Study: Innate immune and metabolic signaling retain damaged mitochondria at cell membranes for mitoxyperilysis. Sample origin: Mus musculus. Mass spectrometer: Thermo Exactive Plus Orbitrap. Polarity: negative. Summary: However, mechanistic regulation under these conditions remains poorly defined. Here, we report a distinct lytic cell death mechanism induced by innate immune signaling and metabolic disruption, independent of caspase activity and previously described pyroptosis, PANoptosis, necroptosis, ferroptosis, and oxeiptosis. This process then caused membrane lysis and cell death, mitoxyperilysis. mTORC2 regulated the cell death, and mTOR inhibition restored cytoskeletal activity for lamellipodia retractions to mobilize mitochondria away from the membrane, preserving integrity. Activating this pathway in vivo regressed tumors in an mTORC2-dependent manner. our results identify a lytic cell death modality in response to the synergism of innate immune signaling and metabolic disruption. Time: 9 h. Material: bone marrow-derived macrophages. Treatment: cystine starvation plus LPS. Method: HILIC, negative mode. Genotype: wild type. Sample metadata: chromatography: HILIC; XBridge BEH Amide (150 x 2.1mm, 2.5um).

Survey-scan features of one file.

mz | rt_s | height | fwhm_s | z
174.041 | 1017 | 2.8e5 | 23 | -
387.107 | 1017 | 1.2e5 | 51 | -
63.169 | 1017 | 6.2e4 | 34 | -
244.130 | 1019 | 8.4e5 | 7 | -
252.046 | 1019 | 8.0e5 | 14 | -
130.051 | 1019 | 5.3e5 | 18 | -
141.036 | 1019 | 1.8e5 | 21 | -
233.155 | 1019 | 1.6e5 | 21 | -
241.092 | 1021 | 8.2e5 | 9 | -
145.999 | 1021 | 3.0e5 | 9 | -
733.112 | 1021 | 2.9e5 | 9 | -
265.075 | 1021 | 2.0e5 | 16 | -
171.103 | 1021 | 6.5e4 | 14 | -
434.030 | 1023 | 9.0e5 | 11 | -
213.062 | 1023 | 8.7e5 | 9 | -
516.033 | 1023 | 7.8e5 | 11 | -
259.130 | 1023 | 7.8e5 | 14 | -
762.046 | 1023 | 7.3e5 | 9 | -
598.036 | 1023 | 7.2e5 | 11 | -
271.091 | 1023 | 5.5e5 | 7 | -
190.018 | 1023 | 5.4e5 | 11 | -
844.050 | 1023 | 3.5e5 | 9 | -
487.100 | 1023 | 3.4e5 | 9 | -
377.068 | 1023 | 2.5e5 | 9 | -
874.072 | 1023 | 2.4e5 | 9 | -
193.065 | 1026 | 6.3e5 | 9 | -
275.068 | 1026 | 5.8e5 | 9 | -
395.985 | 1026 | 2.5e5 | 11 | -
309.109 | 1026 | 2.5e5 | 9 | -
217.003 | 1026 | 1.7e5 | 51 | -
143.108 | 1026 | 1.6e5 | 27 | -
134.047 | 1026 | 1.6e5 | 9 | -
832.569 | 1026 | 1.5e5 | 16 | -
374.170 | 1028 | 4.2e5 | 7 | -
644.993 | 1028 | 2.2e5 | 14 | -
463.012 | 1028 | 1.6e5 | 23 | -
477.987 | 1030 | 5.4e5 | 67 | -
391.572 | 1030 | 5.0e5 | 16 | -
140.999 | 1030 | 4.7e5 | 16 | -
231.978 | 1030 | 3.6e5 | 60 | -
774.004 | 1030 | 2.9e5 | 18 | -
469.136 | 1030 | 7.6e4 | 21 | -
140.982 | 1030 | 6.8e4 | 16 | -
91.633 | 1033 | 5.7e5 | 16 | -
401.042 | 1033 | 2.0e5 | 23 | -
304.966 | 1033 | 1.0e5 | 62 | -
141.064 | 1033 | 8.7e4 | 11 | -
175.072 | 1035 | 8.8e5 | 12 | -
198.050 | 1035 | 8.3e5 | 9 | -
339.079 | 1035 | 4.8e5 | 9 | -
690.070 | 1035 | 4.7e5 | 9 | -
280.052 | 1035 | 4.3e5 | 14 | -
245.114 | 1035 | 3.8e5 | 9 | -
421.082 | 1035 | 3.7e5 | 9 | -
195.051 | 1035 | 3.5e5 | 16 | -
526.061 | 1035 | 3.4e5 | 18 | -
362.056 | 1035 | 3.4e5 | 9 | -
281.982 | 1035 | 3.2e5 | 14 | -
608.065 | 1035 | 2.8e5 | 14 | -
856.008 | 1035 | 2.6e5 | 39 | -
503.084 | 1035 | 2.6e5 | 14 | -
144.025 | 1035 | 2.3e5 | 28 | -
562.004 | 1035 | 2.2e5 | 11 | -
772.075 | 1035 | 2.2e5 | 18 | -
65.084 | 1035 | 1.5e5 | 37 | -
85.595 | 1035 | 1.0e5 | 69 | -
121.729 | 1035 | 7.1e4 | 64 | -
141.054 | 1035 | 6.8e4 | 21 | -
64.808 | 1035 | 5.9e4 | 32 | -
554.040 | 1037 | 8.1e5 | 117 | -
195.044 | 1037 | 7.7e5 | 12 | -
838.549 | 1037 | 7.3e5 | 42 | -
451.092 | 1037 | 7.2e5 | 7 | -
718.048 | 1037 | 6.8e5 | 51 | -
480.000 | 1037 | 5.0e5 | 9 | -
413.076 | 1037 | 4.2e5 | 9 | -
867.025 | 1037 | 4.2e5 | 42 | -
826.023 | 1037 | 4.1e5 | 25 | 2
444.059 | 1037 | 3.8e5 | 9 | -
797.546 | 1037 | 3.5e5 | 35 | -
62.186 | 1037 | 3.1e5 | 131 | -
897.503 | 1037 | 2.6e5 | 53 | -
231.991 | 1037 | 2.4e5 | 11 | -
374.014 | 1037 | 2.2e5 | 18 | -
305.079 | 1037 | 1.9e5 | 25 | -
397.998 | 1037 | 1.8e5 | 9 | -
292.010 | 1037 | 9.7e4 | 35 | -
694.080 | 1037 | 8.5e4 | 18 | -
72.072 | 1037 | 5.0e4 | 25 | -
346.056 | 1040 | 8.1e5 | 16 | -
176.010 | 1040 | 6.3e5 | 21 | -
253.130 | 1040 | 4.2e5 | 7 | -
756.044 | 1040 | 2.8e5 | 25 | -
97.027 | 1040 | 2.1e5 | 28 | -
233.992 | 1040 | 1.9e5 | 11 | -
140.983 | 1040 | 1.6e5 | 14 | -
422.019 | 1040 | 9.8e4 | 25 | -
141.051 | 1040 | 9.5e4 | 67 | -
226.027 | 1040 | 8.7e4 | 44 | -
106.271 | 1040 | 7.5e4 | 25 | -
385.073 | 1042 | 8.3e5 | 11 | -
445.157 | 1042 | 6.5e5 | 9 | -
606.163 | 1042 | 6.1e5 | 9 | -
89.024 | 1042 | 4.9e5 | 32 | -
501.193 | 1042 | 4.7e5 | 9 | -
82.003 | 1042 | 3.9e5 | 18 | -
467.075 | 1042 | 3.6e5 | 7 | -
445.094 | 1042 | 3.4e5 | 9 | -
127.997 | 1042 | 3.1e5 | 16 | -
420.109 | 1042 | 3.0e5 | 16 | -
119.035 | 1042 | 2.9e5 | 12 | -
101.024 | 1042 | 2.9e5 | 14 | -
140.009 | 1042 | 1.9e5 | 14 | -
113.025 | 1042 | 1.8e5 | 7 | -
283.264 | 1042 | 8.9e4 | 11 | -
80.925 | 1042 | 8.8e4 | 67 | -
115.076 | 1042 | 8.1e4 | 18 | -
93.476 | 1042 | 6.1e4 | 53 | -
73.029 | 1044 | 5.4e5 | 133 | -
328.112 | 1044 | 3.7e5 | 9 | -
127.051 | 1044 | 1.9e5 | 9 | -
85.029 | 1044 | 6.4e4 | 16 | -
826.071 | 1047 | 9.2e5 | 16 | 1
693.079 | 1047 | 5.4e5 | 21 | -
324.093 | 1047 | 3.7e5 | 9 | -
63.169 | 1047 | 6.6e4 | 44 | -
894.059 | 1049 | 7.5e5 | 14 | 1
215.065 | 1049 | 5.3e5 | 9 | -
141.061 | 1049 | 2.8e5 | 35 | -
125.900 | 1049 | 1.0e5 | 18 | -
184.059 | 1051 | 4.8e5 | 14 | -
624.003 | 1051 | 3.2e5 | 11 | -
886.554 | 1051 | 3.0e5 | 9 | -
541.998 | 1051 | 2.2e5 | 16 | -
459.995 | 1051 | 1.9e5 | 9 | -
249.986 | 1051 | 1.8e5 | 12 | -
140.978 | 1051 | 7.2e4 | 16 | -
387.227 | 1051 | 7.2e4 | 14 | -
430.068 | 1053 | 2.6e5 | 9 | -
102.056 | 1053 | 2.3e5 | 14 | -
495.996 | 1053 | 1.7e5 | 11 | -
377.993 | 1053 | 1.5e5 | 16 | -
80.925 | 1053 | 1.3e5 | 21 | -
226.027 | 1053 | 5.6e4 | 12 | -
161.057 | 1056 | 4.2e5 | 21 | -
691.190 | 1056 | 1.9e5 | 37 | -
637.046 | 1056 | 8.2e4 | 16 | -
578.044 | 1058 | 8.0e5 | 12 | -
660.047 | 1058 | 6.9e5 | 9 | -
437.076 | 1058 | 6.8e5 | 7 | -
742.051 | 1058 | 6.4e5 | 9 | -
432.044 | 1058 | 6.0e5 | 9 | -
410.061 | 1058 | 5.2e5 | 12 | -
328.058 | 1058 | 4.8e5 | 21 | -
519.079 | 1058 | 4.3e5 | 12 | -
245.114 | 1058 | 4.2e5 | 9 | -
678.056 | 1058 | 3.9e5 | 9 | -
128.035 | 1058 | 3.9e5 | 21 | -
350.040 | 1058 | 3.7e5 | 14 | -
800.052 | 1058 | 3.3e5 | 53 | -
642.992 | 1058 | 3.3e5 | 12 | -
824.055 | 1058 | 2.7e5 | 12 | -
744.017 | 1058 | 2.6e5 | 12 | -
839.051 | 1058 | 2.5e5 | 21 | -
868.027 | 1058 | 2.5e5 | 30 | -
827.022 | 1058 | 1.9e5 | 16 | -
71.013 | 1058 | 8.8e4 | 14 | -
584.947 | 1058 | 8.4e4 | 30 | -
724.996 | 1058 | 7.3e4 | 16 | -
92.928 | 1058 | 6.2e4 | 12 | -
355.073 | 1060 | 6.9e5 | 9 | -
250.031 | 1060 | 5.0e5 | 14 | -
496.040 | 1060 | 4.9e5 | 14 | -
91.632 | 1060 | 3.9e5 | 16 | -
414.037 | 1060 | 3.8e5 | 9 | -
332.034 | 1060 | 3.4e5 | 12 | -
208.931 | 1060 | 2.5e5 | 9 | -
255.110 | 1060 | 2.4e5 | 9 | -
365.982 | 1060 | 2.3e5 | 18 | -
478.103 | 1060 | 2.3e5 | 14 | -
447.985 | 1060 | 2.1e5 | 23 | -
469.136 | 1060 | 5.5e4 | 23 | -
314.097 | 1063 | 4.4e5 | 14 | -
202.083 | 1063 | 4.1e5 | 9 | -
286.188 | 1063 | 3.6e5 | 12 | -
140.972 | 1063 | 2.3e5 | 21 | -
567.007 | 1063 | 2.1e5 | 23 | -
368.191 | 1063 | 2.0e5 | 14 | -
140.970 | 1063 | 1.4e5 | 85 | -
480.984 | 1063 | 9.9e4 | 16 | -
82.003 | 1065 | 4.1e5 | 32 | -
555.011 | 1065 | 2.3e5 | 16 | -
97.027 | 1065 | 2.0e5 | 18 | -
647.052 | 1065 | 1.3e5 | 23 | -
217.003 | 1065 | 1.2e5 | 23 | -
387.107 | 1065 | 7.4e4 | 37 | -
64.808 | 1065 | 5.3e4 | 16 | -
421.126 | 1067 | 6.5e5 | 12 | -
558.065 | 1067 | 6.4e5 | 9 | -
580.047 | 1067 | 5.6e5 | 9 | -
369.022 | 1067 | 5.6e5 | 16 | -
563.151 | 1067 | 3.9e5 | 9 | -
164.039 | 1067 | 3.6e5 | 18 | -
140.999 | 1067 | 3.5e5 | 23 | -
281.982 | 1067 | 3.3e5 | 21 | -
719.018 | 1067 | 2.1e5 | 16 | -
483.045 | 1067 | 1.9e5 | 23 | -
386.943 | 1067 | 1.8e5 | 18 | -
727.159 | 1067 | 1.8e5 | 18 | -
141.051 | 1067 | 1.3e5 | 44 | -
391.071 | 1070 | 7.1e5 | 16 | -
879.008 | 1070 | 7.0e5 | 14 | 1
473.074 | 1070 | 6.4e5 | 18 | 1
555.078 | 1070 | 6.4e5 | 14 | -
309.068 | 1070 | 6.1e5 | 23 | -
637.082 | 1070 | 4.7e5 | 21 | -
673.956 | 1070 | 4.1e5 | 11 | -
719.085 | 1070 | 3.7e5 | 16 | -
662.051 | 1070 | 3.5e5 | 14 | -
140.973 | 1070 | 3.2e5 | 85 | -
355.124 | 1070 | 3.2e5 | 7 | -
879.508 | 1070 | 3.1e5 | 9 | 2
451.025 | 1070 | 3.0e5 | 14 | -
801.090 | 1070 | 2.5e5 | 18 | -
715.501 | 1070 | 2.3e5 | 12 | -
485.003 | 1070 | 2.1e5 | 19 | -
637.014 | 1070 | 1.8e5 | 14 | -
410.048 | 1070 | 1.3e5 | 18 | -
505.768 | 1070 | 8.2e4 | 44 | -
215.010 | 1070 | 8.2e4 | 55 | -
225.027 | 1070 | 7.5e4 | 25 | -
692.976 | 1072 | 8.9e5 | 21 | 1
797.006 | 1072 | 8.2e5 | 30 | -
323.028 | 1072 | 7.8e5 | 14 | -
756.002 | 1072 | 6.4e5 | 25 | -
246.041 | 1072 | 4.8e5 | 25 | -
755.961 | 1072 | 4.6e5 | 9 | -
506.901 | 1072 | 3.8e5 | 16 | -
837.965 | 1072 | 3.6e5 | 14 | -
242.965 | 1072 | 3.3e5 | 23 | -
195.051 | 1072 | 2.9e5 | 23 | -
588.905 | 1072 | 2.9e5 | 11 | -
127.051 | 1072 | 2.8e5 | 14 | -
670.909 | 1072 | 2.7e5 | 11 | -
340.916 | 1072 | 2.4e5 | 9 | -
236.015 | 1072 | 2.4e5 | 12 | -
422.920 | 1072 | 2.3e5 | 12 | -
673.997 | 1072 | 2.1e5 | 9 | -
345.011 | 1072 | 1.9e5 | 9 | -
649.011 | 1072 | 1.8e5 | 18 | -
614.049 | 1072 | 1.7e5 | 23 | -
482.255 | 1072 | 1.7e5 | 7 | -
211.001 | 1072 | 1.6e5 | 14 | -
774.896 | 1072 | 1.3e5 | 21 | -
510.061 | 1072 | 8.1e4 | 16 | -
838.006 | 1074 | 8.8e5 | 21 | -
132.030 | 1074 | 8.5e5 | 12 | -
550.948 | 1074 | 8.0e5 | 30 | -
415.000 | 1074 | 5.6e5 | 12 | -
91.633 | 1074 | 4.9e5 | 30 | -
311.015 | 1074 | 4.4e5 | 11 | -
424.898 | 1074 | 4.1e5 | 14 | -
342.895 | 1074 | 3.6e5 | 16 | -
428.059 | 1074 | 3.5e5 | 23 | -
646.031 | 1074 | 2.7e5 | 9 | -
258.913 | 1074 | 2.4e5 | 18 | -
778.057 | 1074 | 1.9e5 | 9 | -
342.979 | 1074 | 1.8e5 | 21 | -
752.914 | 1074 | 1.7e5 | 12 | -
118.952 | 1074 | 1.7e5 | 16 | -
318.018 | 1074 | 1.6e5 | 9 | -
504.922 | 1074 | 1.6e5 | 12 | -
247.971 | 1074 | 1.5e5 | 12 | -
403.000 | 1074 | 8.4e4 | 37 | -
140.981 | 1074 | 7.9e4 | 58 | -
400.021 | 1074 | 7.3e4 | 16 | -
129.092 | 1074 | 6.5e4 | 25 | -
171.006 | 1074 | 6.5e4 | 21 | -
313.524 | 1076 | 6.6e5 | 9 | -
579.006 | 1076 | 4.1e5 | 11 | -
497.003 | 1076 | 4.0e5 | 16 | -
797.505 | 1076 | 3.7e5 | 25 | -
468.946 | 1076 | 3.2e5 | 16 | -
661.010 | 1076 | 2.8e5 | 9 | -
532.043 | 1076 | 2.4e5 | 16 | -
393.018 | 1076 | 2.2e5 | 9 | -
160.962 | 1076 | 2.2e5 | 12 | -
591.950 | 1076 | 1.7e5 | 21 | -
856.900 | 1076 | 1.7e5 | 16 | -
491.985 | 1076 | 1.7e5 | 11 | -
715.458 | 1076 | 1.4e5 | 19 | -
784.979 | 1076 | 7.4e4 | 25 | -
231.060 | 1079 | 8.5e5 | 11 | -
161.994 | 1079 | 3.6e5 | 16 | -
300.049 | 1079 | 2.8e5 | 23 | -
842.067 | 1081 | 6.3e5 | 18 | 1
332.032 | 1081 | 3.2e5 | 9 | -
124.002 | 1081 | 2.3e5 | 21 | -
756.504 | 1081 | 2.2e5 | 25 | -
611.992 | 1081 | 1.8e5 | 28 | -
620.025 | 1081 | 1.5e5 | 16 | -
140.992 | 1081 | 1.4e5 | 53 | -
542.060 | 1083 | 8.9e5 | 9 | -
624.066 | 1083 | 8.2e5 | 14 | -
241.094 | 1083 | 4.7e5 | 9 | -
788.074 | 1083 | 4.6e5 | 9 | -
61.988 | 1083 | 2.6e5 | 16 | -
284.962 | 1083 | 2.2e5 | 12 | -
255.233 | 1083 | 1.6e5 | 16 | -
292.010 | 1083 | 1.4e5 | 16 | -
130.087 | 1083 | 6.5e4 | 23 | -
340.185 | 1086 | 4.2e5 | 16 | -
247.093 | 1086 | 3.2e5 | 14 | -
105.039 | 1086 | 2.2e5 | 16 | -
867.526 | 1086 | 1.7e5 | 18 | -
140.009 | 1086 | 1.1e5 | 37 | -
635.123 | 1088 | 4.5e5 | 9 | -
258.182 | 1088 | 4.5e5 | 19 | -
459.058 | 1088 | 3.0e5 | 14 | -
541.060 | 1088 | 2.4e5 | 14 | -
705.070 | 1088 | 1.6e5 | 12 | -
141.051 | 1088 | 1.3e5 | 60 | -
140.994 | 1088 | 1.3e5 | 76 | -
113.036 | 1088 | 4.6e4 | 14 | -
131.046 | 1090 | 7.1e5 | 25 | -
420.097 | 1090 | 5.3e5 | 14 | -
666.108 | 1090 | 4.1e5 | 14 | -
502.100 | 1090 | 3.8e5 | 14 | -
377.055 | 1090 | 2.9e5 | 16 | -
99.006 | 1090 | 2.4e5 | 114 | -
623.066 | 1090 | 1.9e5 | 18 | -
174.088 | 1093 | 7.9e5 | 16 | -
284.086 | 1093 | 6.4e5 | 7 | -
338.094 | 1093 | 5.8e5 | 14 | -
584.104 | 1093 | 5.5e5 | 9 | -
141.060 | 1093 | 2.5e5 | 9 | -
141.042 | 1093 | 1.6e5 | 39 | -
830.116 | 1093 | 1.6e5 | 18 | -
171.139 | 1093 | 1.4e5 | 16 | -
141.065 | 1093 | 1.3e5 | 16 | -
211.033 | 1095 | 2.3e5 | 9 | -
255.060 | 1097 | 6.8e5 | 11 | -
501.069 | 1097 | 4.1e5 | 9 | -
703.962 | 1097 | 3.4e5 | 7 | -
621.959 | 1097 | 3.3e5 | 7 | -
747.079 | 1097 | 3.0e5 | 9 | -
322.045 | 1097 | 2.7e5 | 28 | -
580.955 | 1097 | 2.1e5 | 14 | -
662.959 | 1097 | 2.0e5 | 9 | -
839.009 | 1097 | 1.4e5 | 18 | -
170.043 | 1097 | 5.6e4 | 16 | -
305.163 | 1097 | 5.4e4 | 14 | -
339.040 | 1099 | 7.8e5 | 12 | -
158.025 | 1099 | 6.7e5 | 12 | -
337.063 | 1099 | 6.4e5 | 14 | -
284.944 | 1099 | 5.8e5 | 7 | -
98.956 | 1099 | 5.6e5 | 9 | -
202.941 | 1099 | 5.2e5 | 9 | -
419.066 | 1099 | 5.1e5 | 11 | -
827.008 | 1099 | 4.9e5 | 7 | -
583.072 | 1099 | 3.7e5 | 11 | -
506.892 | 1099 | 3.2e5 | 9 | -
745.004 | 1099 | 3.1e5 | 9 | -
342.885 | 1099 | 2.6e5 | 7 | -
665.076 | 1099 | 2.4e5 | 9 | -
274.104 | 1099 | 2.4e5 | 11 | -
868.512 | 1099 | 2.3e5 | 7 | -
565.048 | 1099 | 1.8e5 | 21 | -
141.053 | 1099 | 1.4e5 | 21 | -
689.036 | 1099 | 1.4e5 | 7 | -
283.264 | 1099 | 5.0e4 | 11 | -
125.993 | 1099 | 4.7e4 | 30 | -
237.091 | 1102 | 7.6e5 | 16 | -
570.021 | 1102 | 5.5e5 | 14 | -
466.035 | 1102 | 5.0e5 | 14 | -
652.025 | 1102 | 4.5e5 | 12 | -
303.070 | 1102 | 3.7e5 | 16 | -
483.133 | 1102 | 3.2e5 | 14 | -
423.112 | 1102 | 3.2e5 | 14 | -
421.042 | 1102 | 3.0e5 | 9 | -
221.067 | 1102 | 2.8e5 | 16 | -
488.017 | 1102 | 2.6e5 | 14 | -
816.033 | 1102 | 2.3e5 | 12 | -
468.945 | 1102 | 1.6e5 | 28 | -
426.022 | 1102 | 1.4e5 | 26 | -
806.538 | 1102 | 1.3e5 | 12 | -
217.083 | 1104 | 8.0e5 | 9 | -
341.109 | 1104 | 7.9e5 | 21 | 1
161.057 | 1104 | 6.5e5 | 9 | -
500.001 | 1104 | 5.6e5 | 9 | -
734.029 | 1104 | 4.3e5 | 12 | -
243.060 | 1104 | 4.3e5 | 7 | -
141.035 | 1104 | 4.1e5 | 30 | -
756.002 | 1104 | 3.1e5 | 21 | -
548.038 | 1104 | 2.4e5 | 14 | -
785.020 | 1104 | 2.4e5 | 9 | -
443.024 | 1104 | 1.5e5 | 12 | -
354.176 | 1104 | 1.5e5 | 12 | -
898.037 | 1104 | 1.5e5 | 14 | -
160.962 | 1104 | 1.4e5 | 12 | -
